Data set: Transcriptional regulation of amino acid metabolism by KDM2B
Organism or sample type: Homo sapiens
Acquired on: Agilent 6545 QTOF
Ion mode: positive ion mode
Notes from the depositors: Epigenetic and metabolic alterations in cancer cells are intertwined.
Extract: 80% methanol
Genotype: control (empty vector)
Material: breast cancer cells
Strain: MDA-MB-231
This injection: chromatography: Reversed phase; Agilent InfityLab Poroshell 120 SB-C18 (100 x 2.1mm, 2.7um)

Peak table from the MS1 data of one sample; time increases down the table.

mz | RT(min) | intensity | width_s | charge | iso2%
254.589 | 1.70 | 1.4e6 | 5 | 2 | -
508.170 | 1.70 | 1.0e6 | 5 | - | -
113.021 | 1.70 | 8.0e5 | 6 | - | -
473.136 | 1.70 | 4.9e5 | 5 | - | -
669.093 | 1.70 | 3.9e5 | 8 | - | -
597.163 | 1.70 | 1.8e5 | 3 | - | -
229.154 | 1.70 | 1.7e5 | 20 | - | -
286.139 | 1.70 | 1.7e5 | 3 | - | -
198.037 | 1.71 | 1.3e6 | 6 | - | -
158.044 | 1.71 | 1.0e6 | 6 | - | -
412.138 | 1.71 | 1.0e6 | 5 | - | -
135.027 | 1.71 | 1.0e6 | 3 | - | -
221.981 | 1.71 | 6.2e5 | 8 | - | -
379.127 | 1.71 | 5.0e5 | 3 | - | -
91.039 | 1.71 | 3.5e5 | 20 | - | -
144.605 | 1.71 | 2.9e5 | 9 | - | -
101.003 | 1.72 | 1.2e6 | 5 | - | -
365.112 | 1.72 | 8.7e5 | 5 | - | -
368.147 | 1.72 | 8.3e5 | 3 | - | -
190.963 | 1.72 | 6.8e5 | 7 | - | -
80.025 | 1.72 | 6.6e5 | 6 | - | -
225.622 | 1.72 | 5.5e5 | 3 | - | -
450.238 | 1.72 | 5.1e5 | 3 | - | -
815.085 | 1.72 | 5.0e5 | 5 | - | -
397.164 | 1.72 | 4.8e5 | 6 | 1 | -
526.181 | 1.72 | 4.3e5 | 6 | - | -
282.118 | 1.72 | 4.2e5 | 3 | - | -
233.982 | 1.72 | 2.7e5 | 4 | - | -
207.966 | 1.72 | 2.3e5 | 6 | - | -
660.140 | 1.72 | 1.7e5 | 2 | - | -
387.094 | 1.72 | 1.7e5 | 3 | - | -
352.054 | 1.73 | 1.1e6 | 4 | 1 | -
157.035 | 1.73 | 5.1e5 | 3 | - | -
650.943 | 1.73 | 4.6e5 | 6 | 1 | -
257.053 | 1.73 | 2.0e5 | 6 | - | -
837.068 | 1.73 | 1.7e5 | 4 | - | -
241.078 | 1.74 | 1.6e6 | 5 | 1 | -
205.063 | 1.74 | 1.2e6 | 4 | - | -
135.003 | 1.74 | 9.8e5 | 3 | - | -
171.026 | 1.74 | 8.7e5 | 4 | - | -
131.034 | 1.74 | 6.0e5 | 5 | - | -
375.198 | 1.74 | 3.8e5 | 4 | - | -
384.143 | 1.74 | 3.2e5 | 5 | - | -
608.089 | 1.74 | 2.0e5 | 8 | - | -
180.069 | 1.75 | 1.3e6 | 6 | - | -
188.035 | 1.75 | 1.0e6 | 5 | - | -
169.035 | 1.75 | 8.8e5 | 3 | - | -
322.106 | 1.75 | 5.4e5 | 6 | 1 | -
132.102 | 1.75 | 4.3e5 | 13 | - | -
143.034 | 1.75 | 3.6e5 | 23 | - | -
509.005 | 1.75 | 3.4e5 | 20 | 1 | -
544.081 | 1.75 | 2.9e5 | 3 | 1 | -
206.102 | 1.75 | 2.6e5 | 6 | - | -
420.056 | 1.75 | 2.4e5 | 6 | 1 | -
405.208 | 1.77 | 1.4e6 | 4 | - | -
264.155 | 1.77 | 8.4e5 | 6 | - | -
529.983 | 1.77 | 7.8e5 | 17 | 1 | 4
160.144 | 1.77 | 7.0e5 | 4 | - | -
348.139 | 1.77 | 6.6e5 | 5 | - | -
444.030 | 1.77 | 6.5e5 | 17 | - | -
428.036 | 1.77 | 5.2e5 | 17 | - | -
422.036 | 1.77 | 2.9e5 | 13 | - | -
200.932 | 1.77 | 1.7e5 | 14 | - | -
147.029 | 1.78 | 1.3e6 | 5 | - | -
382.126 | 1.78 | 3.5e5 | 5 | 1 | -
320.144 | 1.78 | 2.3e5 | 6 | - | -
201.086 | 1.78 | 2.1e5 | 4 | - | -
292.958 | 1.78 | 1.7e5 | 6 | - | -
236.998 | 1.79 | 1.3e6 | 6 | - | -
139.002 | 1.79 | 1.2e6 | 6 | - | -
407.043 | 1.79 | 6.8e5 | 4 | 1 | -
230.989 | 1.79 | 6.0e5 | 6 | 1 | -
157.013 | 1.79 | 5.3e5 | 5 | - | -
111.008 | 1.79 | 4.9e5 | 6 | - | -
366.096 | 1.79 | 4.6e5 | 6 | 1 | -
429.025 | 1.79 | 2.7e5 | 4 | 1 | -
155.081 | 1.79 | 2.5e5 | 4 | - | -
267.100 | 1.80 | 1.5e6 | 4 | - | -
98.984 | 1.80 | 1.4e6 | 14 | - | -
195.976 | 1.80 | 4.3e5 | 8 | - | -
349.123 | 1.80 | 3.0e5 | 7 | - | -
291.950 | 1.80 | 2.8e5 | 6 | - | -
238.091 | 1.80 | 2.1e5 | 5 | - | -
302.134 | 1.80 | 1.9e5 | 10 | - | -
248.149 | 1.81 | 6.8e5 | 4 | - | -
531.136 | 1.81 | 2.2e5 | 5 | 1 | -
304.114 | 1.82 | 6.2e5 | 6 | 1 | -
208.064 | 1.82 | 2.8e5 | 4 | - | -
326.095 | 1.82 | 2.0e5 | 4 | - | -
436.149 | 1.84 | 7.2e5 | 5 | 1 | -
234.096 | 1.84 | 5.6e5 | 6 | - | -
245.076 | 1.84 | 3.3e5 | 5 | - | -
180.086 | 1.84 | 3.0e5 | 31 | - | -
297.084 | 1.84 | 2.3e5 | 8 | - | -
164.984 | 1.85 | 6.2e5 | 25 | - | -
186.076 | 1.85 | 2.2e5 | 7 | - | -
209.096 | 1.85 | 2.1e5 | 4 | - | -
136.953 | 1.85 | 2.0e5 | 10 | - | -
173.984 | 1.85 | 1.6e5 | 13 | - | -
196.077 | 1.86 | 6.2e5 | 3 | 1 | -
